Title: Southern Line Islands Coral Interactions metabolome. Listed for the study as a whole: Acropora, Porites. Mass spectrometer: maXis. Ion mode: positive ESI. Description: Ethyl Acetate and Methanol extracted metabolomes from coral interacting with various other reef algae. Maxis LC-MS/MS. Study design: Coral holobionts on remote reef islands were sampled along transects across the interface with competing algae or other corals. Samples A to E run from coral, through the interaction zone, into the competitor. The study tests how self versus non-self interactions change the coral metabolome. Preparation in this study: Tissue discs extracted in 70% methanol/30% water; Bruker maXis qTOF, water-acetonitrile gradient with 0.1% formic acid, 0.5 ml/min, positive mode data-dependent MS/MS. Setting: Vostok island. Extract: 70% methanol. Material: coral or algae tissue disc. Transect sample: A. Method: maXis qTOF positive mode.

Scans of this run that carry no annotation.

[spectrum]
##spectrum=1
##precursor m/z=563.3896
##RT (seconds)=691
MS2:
(158.9644 51)
(226.9511 100)
(254.2860 14)
(282.3175 25)
(284.2926 16)
(520.5760 13)
(522.5637 23)
(560.4684 15)
(561.3304 20)
(561.3707 26)

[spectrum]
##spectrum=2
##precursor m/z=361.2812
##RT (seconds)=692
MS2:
(104.0145 33)
(158.9627 100)
(177.0531 45)
(189.9933 35)
(201.1706 43)
(301.1369 35)
(304.1889 34)
(308.1277 35)
(331.1828 40)
(359.2133 46)

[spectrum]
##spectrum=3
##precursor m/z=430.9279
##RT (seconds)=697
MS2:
(158.9644 100)
(226.9498 16)
(240.9633 13)
(261.1261 12)
(325.2145 14)
(346.2758 14)
(371.1401 13)
(429.2589 22)
(429.2801 14)
(429.3330 18)

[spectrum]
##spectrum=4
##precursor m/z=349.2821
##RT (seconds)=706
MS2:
(123.0793 99)
(124.0950 50)
(179.1430 100)
(190.1285 46)
(227.0923 50)
(248.1588 46)
(271.1288 49)
(293.2119 89)
(294.2202 58)
(295.2521 46)

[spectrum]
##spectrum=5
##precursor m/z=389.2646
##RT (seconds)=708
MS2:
(95.0843 60)
(121.0293 68)
(151.0725 73)
(207.1076 67)
(263.1379 89)
(273.1924 71)
(333.1645 100)
(335.1870 66)
(359.2062 66)
(387.2157 86)

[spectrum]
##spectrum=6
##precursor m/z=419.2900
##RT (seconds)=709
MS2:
(179.0765 57)
(235.1360 59)
(307.1514 85)
(329.2362 57)
(363.1817 56)
(373.3117 57)
(401.3002 80)
(417.2555 91)
(417.2667 100)
(417.3263 67)

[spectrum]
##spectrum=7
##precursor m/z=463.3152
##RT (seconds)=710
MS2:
(137.0587 39)
(249.1054 50)
(251.1293 41)
(278.0003 44)
(281.1284 56)
(337.1614 61)
(343.2374 41)
(461.2714 100)
(461.3125 53)
(461.3586 62)

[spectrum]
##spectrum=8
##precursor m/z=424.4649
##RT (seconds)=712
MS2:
(125.0955 43)
(137.0970 38)
(150.1301 39)
(172.1692 100)
(173.1763 37)
(186.1883 43)
(192.1117 40)
(193.0874 39)
(287.1172 41)
(292.2356 44)

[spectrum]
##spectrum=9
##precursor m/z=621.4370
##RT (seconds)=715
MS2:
(216.9215 68)
(223.0510 68)
(226.9524 83)
(277.1717 100)
(520.5720 80)
(585.3625 73)
(618.3822 89)
(619.3472 80)
(619.4071 77)
(619.5261 81)

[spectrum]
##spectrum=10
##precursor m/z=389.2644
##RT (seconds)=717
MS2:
(161.1359 66)
(191.0269 57)
(236.1028 67)
(247.0969 52)
(304.2386 57)
(333.2092 51)
(347.1775 57)
(387.1792 74)
(387.2354 100)
(387.2781 71)

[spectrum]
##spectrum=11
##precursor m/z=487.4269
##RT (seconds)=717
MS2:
(65.9923 41)
(121.1013 39)
(219.0190 37)
(222.1198 61)
(294.3157 62)
(353.1083 39)
(400.1273 44)
(401.3040 43)
(485.3536 100)
(485.4273 51)

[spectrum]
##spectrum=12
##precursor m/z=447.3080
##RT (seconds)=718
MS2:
(158.9638 43)
(161.0250 34)
(163.0798 39)
(208.1186 35)
(255.1588 33)
(389.3150 33)
(391.2056 37)
(445.2721 95)
(445.3243 100)
(445.3621 94)

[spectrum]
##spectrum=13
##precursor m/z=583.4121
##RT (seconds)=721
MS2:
(222.1222 31)
(226.9496 100)
(243.9422 35)
(282.3120 31)
(376.3326 33)
(544.5559 39)
(580.6351 45)
(581.3217 54)
(581.6427 71)
(583.4166 32)

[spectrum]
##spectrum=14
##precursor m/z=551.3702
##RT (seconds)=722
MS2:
(123.0393 73)
(127.1171 45)
(190.9797 37)
(254.2862 80)
(255.2905 46)
(282.3131 96)
(296.3193 40)
(492.5475 100)
(549.3245 43)
(549.3631 43)

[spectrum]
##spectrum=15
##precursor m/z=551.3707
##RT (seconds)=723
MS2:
(254.2784 89)
(256.2610 66)
(282.3203 81)
(296.3638 66)
(483.2809 58)
(492.5498 100)
(493.5494 81)
(548.3488 58)
(549.3480 76)
(549.4125 68)

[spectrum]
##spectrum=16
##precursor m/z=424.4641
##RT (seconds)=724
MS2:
(154.1630 13)
(172.1697 100)
(185.1177 7)
(186.1916 11)
(194.0843 8)
(200.1969 25)
(201.2193 8)
(235.1329 8)
(256.2660 9)
(301.2258 9)

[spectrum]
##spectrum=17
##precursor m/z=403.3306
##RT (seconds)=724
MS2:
(123.0440 88)
(152.1149 80)
(199.9958 77)
(237.0671 75)
(250.1064 75)
(251.1210 77)
(313.1894 90)
(346.2591 87)
(347.2547 80)
(401.2557 100)

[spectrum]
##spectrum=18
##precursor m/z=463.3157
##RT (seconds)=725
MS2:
(123.0445 31)
(135.1182 28)
(203.0671 33)
(218.1216 32)
(250.1756 32)
(259.1608 31)
(261.0032 31)
(419.2658 28)
(461.2762 100)
(461.3532 78)

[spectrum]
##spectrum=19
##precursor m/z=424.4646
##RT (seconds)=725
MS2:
(95.0855 6)
(123.1211 8)
(172.1689 100)
(173.1729 10)
(186.1830 6)
(200.2002 22)
(201.2048 5)
(243.0770 4)
(305.0752 4)
(357.1407 5)

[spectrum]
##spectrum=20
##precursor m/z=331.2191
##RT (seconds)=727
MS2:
(153.8593 85)
(165.1259 100)
(176.1164 76)
(179.0711 85)
(205.0960 98)
(217.0721 74)
(217.1425 74)
(249.1489 83)
(271.1532 98)
(329.1906 91)

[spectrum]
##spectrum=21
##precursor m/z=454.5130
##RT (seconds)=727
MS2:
(109.0988 46)
(131.0147 29)
(258.2660 29)
(287.1297 30)
(306.2988 30)
(340.3613 28)
(385.1898 47)
(429.6909 31)
(436.4856 31)
(452.4723 100)

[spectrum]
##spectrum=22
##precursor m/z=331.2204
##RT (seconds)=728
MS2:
(103.0118 100)
(128.9542 80)
(139.1071 92)
(161.0161 78)
(185.1219 82)
(209.1317 80)
(221.1050 74)
(276.1146 76)
(280.1941 76)
(299.1203 84)

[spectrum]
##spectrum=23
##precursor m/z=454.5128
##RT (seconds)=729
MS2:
(112.1129 55)
(169.0880 64)
(172.1139 53)
(190.0668 55)
(226.2506 82)
(254.2859 79)
(285.1869 57)
(297.1751 53)
(436.4781 100)
(437.4813 69)

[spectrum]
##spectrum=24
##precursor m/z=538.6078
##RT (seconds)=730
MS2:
(254.2794 95)
(256.2628 43)
(268.2973 47)
(273.1662 45)
(282.3111 90)
(283.3131 49)
(284.2978 69)
(535.3322 46)
(536.3655 45)
(536.5792 100)

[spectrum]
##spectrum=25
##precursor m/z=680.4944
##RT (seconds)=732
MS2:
(221.0833 49)
(226.9493 63)
(299.0546 37)
(355.0705 98)
(359.0250 58)
(362.9316 49)
(429.0913 100)
(430.0907 54)
(551.3259 49)
(607.3925 45)

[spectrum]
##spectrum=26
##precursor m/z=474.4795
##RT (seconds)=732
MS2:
(105.0706 65)
(153.0607 63)
(158.9650 65)
(172.1143 96)
(319.1526 86)
(378.8613 65)
(412.2473 91)
(413.2644 65)
(413.3473 100)
(417.2735 78)

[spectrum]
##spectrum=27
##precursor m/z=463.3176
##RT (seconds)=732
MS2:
(135.1107 45)
(158.9656 51)
(193.0893 43)
(226.9442 67)
(319.2273 51)
(443.3177 54)
(460.4341 62)
(461.1661 47)
(461.2919 100)
(461.3543 58)

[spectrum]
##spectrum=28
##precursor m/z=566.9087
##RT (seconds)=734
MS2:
(158.9638 27)
(226.9503 100)
(268.3020 10)
(282.3166 22)
(284.2946 19)
(464.5167 7)
(521.5812 10)
(563.3761 21)
(564.6389 7)
(565.3730 7)

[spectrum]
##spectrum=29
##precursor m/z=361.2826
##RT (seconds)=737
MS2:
(109.1018 54)
(121.9671 52)
(123.0429 49)
(158.9652 100)
(163.0444 58)
(164.1467 54)
(222.1322 70)
(291.1596 52)
(295.1194 56)
(361.2870 52)

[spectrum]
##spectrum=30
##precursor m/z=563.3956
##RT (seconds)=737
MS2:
(158.9627 30)
(226.9521 100)
(254.2870 10)
(284.2953 23)
(285.2971 18)
(521.5889 10)
(560.5144 9)
(561.3134 13)
(561.3646 18)
(561.4202 12)

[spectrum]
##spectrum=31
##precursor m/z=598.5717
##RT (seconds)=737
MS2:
(158.9597 52)
(225.0816 32)
(226.9515 100)
(254.2858 56)
(282.3129 37)
(296.3001 34)
(338.3440 38)
(582.5614 33)
(595.3815 49)
(596.3915 37)

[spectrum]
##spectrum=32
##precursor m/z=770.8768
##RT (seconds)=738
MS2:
(158.9618 10)
(226.9510 100)
(294.9386 14)
(362.9274 36)
(363.9314 11)
(430.9137 57)
(498.9068 11)
(701.6168 10)
(767.6006 12)
(767.6669 15)

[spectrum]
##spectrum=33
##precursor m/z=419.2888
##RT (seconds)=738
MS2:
(170.9708 43)
(193.0783 41)
(218.0482 33)
(253.1374 34)
(305.1733 37)
(321.1378 35)
(371.2390 34)
(401.3285 37)
(417.2545 50)
(417.3042 100)

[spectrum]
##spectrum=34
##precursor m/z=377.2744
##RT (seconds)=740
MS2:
(63.8831 55)
(233.1544 62)
(237.1112 49)
(289.2462 47)
(301.1666 46)
(329.1978 55)
(335.2197 52)
(361.2081 48)
(375.2133 94)
(375.2780 100)

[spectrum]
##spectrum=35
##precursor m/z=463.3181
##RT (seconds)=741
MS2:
(251.1259 36)
(259.1274 29)
(261.1369 31)
(315.2672 29)
(323.8451 29)
(373.2298 32)
(375.2898 34)
(393.2004 28)
(421.2180 30)
(461.3537 100)

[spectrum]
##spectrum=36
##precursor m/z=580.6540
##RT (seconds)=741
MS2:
(158.9635 44)
(226.9495 34)
(254.2825 82)
(282.3142 100)
(283.3216 43)
(286.3151 39)
(492.5481 88)
(493.5577 38)
(520.5748 37)
(521.6049 43)

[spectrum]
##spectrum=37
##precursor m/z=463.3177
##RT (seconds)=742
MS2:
(47.8976 30)
(123.0405 26)
(158.9641 27)
(233.1481 27)
(336.3684 28)
(361.2776 29)
(403.2805 34)
(461.2515 35)
(461.3021 63)
(461.3593 100)

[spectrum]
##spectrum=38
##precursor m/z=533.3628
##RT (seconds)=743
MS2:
(226.9514 55)
(253.1399 47)
(284.2915 100)
(469.3858 47)
(495.2555 64)
(518.5363 40)
(530.4340 47)
(531.3564 59)
(531.4362 60)
(531.4715 72)

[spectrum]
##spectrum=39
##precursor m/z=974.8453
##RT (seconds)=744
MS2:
(123.1195 28)
(226.9509 32)
(430.9153 62)
(472.9033 27)
(498.9048 73)
(522.5944 63)
(523.6028 67)
(566.8870 100)
(634.8712 44)
(971.6887 26)

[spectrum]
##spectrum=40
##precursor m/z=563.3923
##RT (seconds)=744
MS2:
(123.0467 11)
(158.9633 31)
(226.9523 100)
(282.3175 20)
(284.2944 31)
(285.2972 10)
(510.5738 10)
(520.5814 10)
(560.4456 11)
(561.3407 17)

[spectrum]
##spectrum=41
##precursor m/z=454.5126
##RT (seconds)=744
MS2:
(109.1040 48)
(195.0983 52)
(240.2702 53)
(242.2907 48)
(251.0083 46)
(293.1705 48)
(304.1528 49)
(387.2000 51)
(452.2553 77)
(452.4856 100)

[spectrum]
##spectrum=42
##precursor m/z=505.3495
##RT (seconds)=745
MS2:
(184.9035 39)
(193.0912 51)
(235.1328 43)
(279.1603 44)
(319.1909 51)
(371.1883 34)
(444.4178 34)
(503.3237 88)
(503.4079 100)
(503.4446 58)

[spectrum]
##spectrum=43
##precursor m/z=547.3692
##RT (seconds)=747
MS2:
(235.1270 41)
(279.1833 29)
(417.3106 31)
(475.3582 27)
(492.5413 33)
(527.4342 39)
(544.4237 42)
(545.3420 35)
(545.4103 100)
(545.4481 71)

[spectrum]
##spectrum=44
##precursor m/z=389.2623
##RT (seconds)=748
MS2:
(165.0918 60)
(188.9804 100)
(287.1563 69)
(321.2173 60)
(323.1787 59)
(342.2091 57)
(386.2961 61)
(387.2018 86)
(387.2317 80)
(387.2489 85)

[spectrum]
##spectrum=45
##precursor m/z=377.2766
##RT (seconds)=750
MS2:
(125.1105 39)
(158.9670 38)
(169.0791 42)
(193.0826 77)
(249.1070 47)
(289.1931 44)
(319.2348 40)
(359.2316 62)
(375.2014 56)
(375.2457 100)

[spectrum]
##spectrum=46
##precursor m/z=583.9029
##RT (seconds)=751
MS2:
(158.9641 39)
(226.9491 73)
(235.2140 37)
(242.9222 51)
(261.1355 39)
(311.0533 37)
(492.6815 41)
(554.3955 49)
(580.6260 100)
(581.6489 79)

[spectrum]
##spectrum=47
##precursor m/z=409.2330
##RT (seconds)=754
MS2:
(137.0564 43)
(163.0763 41)
(165.1288 41)
(233.1112 42)
(237.1143 70)
(249.1022 49)
(311.1498 41)
(353.1704 41)
(377.1896 59)
(407.2300 100)

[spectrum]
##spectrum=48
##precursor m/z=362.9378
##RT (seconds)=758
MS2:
(74.8860 14)
(90.9799 22)
(158.9646 56)
(178.0928 15)
(226.9481 25)
(275.1638 16)
(303.1429 15)
(361.1629 27)
(361.2285 34)
(361.2709 100)

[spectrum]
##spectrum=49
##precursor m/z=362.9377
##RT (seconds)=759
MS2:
(158.9640 90)
(226.9496 65)
(249.1084 15)
(249.1832 21)
(275.2071 15)
(301.2085 15)
(360.8373 15)
(361.1638 22)
(361.2279 78)
(361.2687 100)

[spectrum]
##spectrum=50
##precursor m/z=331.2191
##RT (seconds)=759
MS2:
(121.0900 48)
(132.9904 39)
(145.1024 44)
(151.1482 44)
(155.0391 41)
(235.1358 43)
(240.2664 44)
(263.1538 39)
(302.1641 44)
(329.1962 100)

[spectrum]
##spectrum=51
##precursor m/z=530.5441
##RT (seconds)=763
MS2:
(158.9635 85)
(181.0474 53)
(259.1263 68)
(405.3411 51)
(467.3834 48)
(471.2924 60)
(496.8435 49)
(527.3182 56)
(527.4132 100)
(528.4177 86)

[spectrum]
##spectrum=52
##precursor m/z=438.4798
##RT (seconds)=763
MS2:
(121.0993 44)
(158.9644 46)
(166.1659 51)
(167.0676 47)
(186.1839 100)
(217.1893 73)
(312.0872 54)
(421.4013 53)
(435.2758 52)
(436.2637 52)

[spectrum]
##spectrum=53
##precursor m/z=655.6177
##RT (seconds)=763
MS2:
(107.9667 25)
(184.0673 25)
(281.2647 26)
(345.1588 25)
(379.2364 29)
(413.2938 27)
(475.3299 27)
(550.6982 27)
(653.3918 46)
(653.5792 100)

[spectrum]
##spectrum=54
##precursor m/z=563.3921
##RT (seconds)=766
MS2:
(106.9494 7)
(158.9640 26)
(226.9499 100)
(282.3123 25)
(293.1400 7)
(458.3777 7)
(475.3747 8)
(510.5599 11)
(561.3301 12)
(561.3613 28)

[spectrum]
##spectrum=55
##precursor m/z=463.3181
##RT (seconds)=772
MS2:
(228.2364 48)
(242.2388 50)
(263.0394 45)
(305.2532 72)
(365.1944 48)
(389.2504 51)
(461.2589 55)
(461.2983 94)
(461.3294 100)
(461.7924 48)

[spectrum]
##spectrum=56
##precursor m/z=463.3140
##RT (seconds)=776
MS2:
(123.0434 46)
(149.1366 53)
(165.0521 63)
(219.0947 45)
(240.2393 45)
(242.2447 62)
(401.3031 49)
(403.3090 46)
(461.2872 100)
(461.3499 55)

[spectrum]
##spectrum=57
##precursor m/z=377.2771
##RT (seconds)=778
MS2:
(106.9539 70)
(138.0930 44)
(153.0485 44)
(183.1617 40)
(249.1684 42)
(291.1239 43)
(375.1930 50)
(375.2086 51)
(375.2361 100)
(377.2722 50)

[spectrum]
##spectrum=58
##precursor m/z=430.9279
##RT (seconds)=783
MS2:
(90.9752 26)
(139.1121 15)
(158.9633 100)
(179.0741 14)
(203.0974 13)
(226.9488 18)
(305.1788 15)
(321.1290 16)
(385.1632 14)
(429.3437 15)

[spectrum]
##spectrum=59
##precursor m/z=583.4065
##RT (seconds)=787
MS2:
(174.9379 41)
(216.9199 48)
(226.9465 89)
(242.9231 100)
(282.1904 37)
(347.2294 39)
(420.9240 38)
(433.7233 42)
(580.6273 81)
(581.3620 74)

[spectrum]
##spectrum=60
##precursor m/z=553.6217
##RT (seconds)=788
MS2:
(158.9668 25)
(216.9216 37)
(226.9547 51)
(282.3267 20)
(362.9305 29)
(483.2890 24)
(508.5421 100)
(509.5475 54)
(550.6340 25)
(551.3578 70)

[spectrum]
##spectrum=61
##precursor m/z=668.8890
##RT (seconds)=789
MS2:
(158.9630 31)
(226.9506 100)
(362.9287 43)
(406.3427 12)
(430.9144 28)
(498.9025 19)
(503.3369 12)
(535.2359 12)
(566.8876 24)
(585.8754 12)

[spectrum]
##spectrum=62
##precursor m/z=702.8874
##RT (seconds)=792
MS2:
(136.1146 4)
(158.9614 16)
(226.9503 100)
(227.9536 8)
(294.9356 12)
(362.9267 37)
(363.9267 7)
(430.9131 12)
(498.8901 4)
(699.5573 4)

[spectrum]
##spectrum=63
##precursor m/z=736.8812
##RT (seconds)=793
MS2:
(115.0791 25)
(226.9499 100)
(228.2692 22)
(253.0611 37)
(267.1742 25)
(310.9157 29)
(378.9046 23)
(522.5909 30)
(702.8665 30)
(735.3302 27)

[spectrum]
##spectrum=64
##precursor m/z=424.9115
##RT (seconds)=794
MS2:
(214.9187 76)
(220.9323 100)
(222.9336 37)
(224.1477 38)
(228.0592 31)
(230.9115 33)
(279.1080 31)
(282.9115 33)
(331.2133 31)
(376.8554 32)

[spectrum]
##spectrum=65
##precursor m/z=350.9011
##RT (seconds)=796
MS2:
(150.8948 27)
(202.0049 30)
(206.0875 28)
(214.9173 100)
(216.0395 31)
(237.1069 39)
(272.8815 27)
(293.2172 31)
(307.9016 31)
(329.9065 29)

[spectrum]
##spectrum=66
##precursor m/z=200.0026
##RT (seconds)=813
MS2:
(120.9516 37)
(122.9485 52)
(138.9534 66)
(138.9626 35)
(138.9675 38)
(139.9614 34)
(140.9580 47)
(152.9530 35)
(169.0916 35)
(174.9718 100)

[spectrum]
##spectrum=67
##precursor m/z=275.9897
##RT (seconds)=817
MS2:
(98.9722 35)
(101.9505 35)
(115.9653 49)
(126.1272 34)
(198.9296 100)
(201.9282 35)
(203.9469 39)
(234.9545 57)
(236.9565 33)
(269.9235 38)

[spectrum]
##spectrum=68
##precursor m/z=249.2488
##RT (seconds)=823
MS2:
(107.0325 34)
(135.0531 100)
(145.0193 31)
(149.9159 34)
(150.9070 46)
(177.9127 32)
(185.9342 40)
(187.9228 35)
(206.0102 34)
(234.9541 37)

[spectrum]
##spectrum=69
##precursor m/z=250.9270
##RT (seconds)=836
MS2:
(130.0088 42)
(170.9260 40)
(171.9502 47)
(171.9815 53)
(191.9325 38)
(208.8477 38)
(208.9447 39)
(216.1706 48)
(216.9336 99)
(234.9504 100)
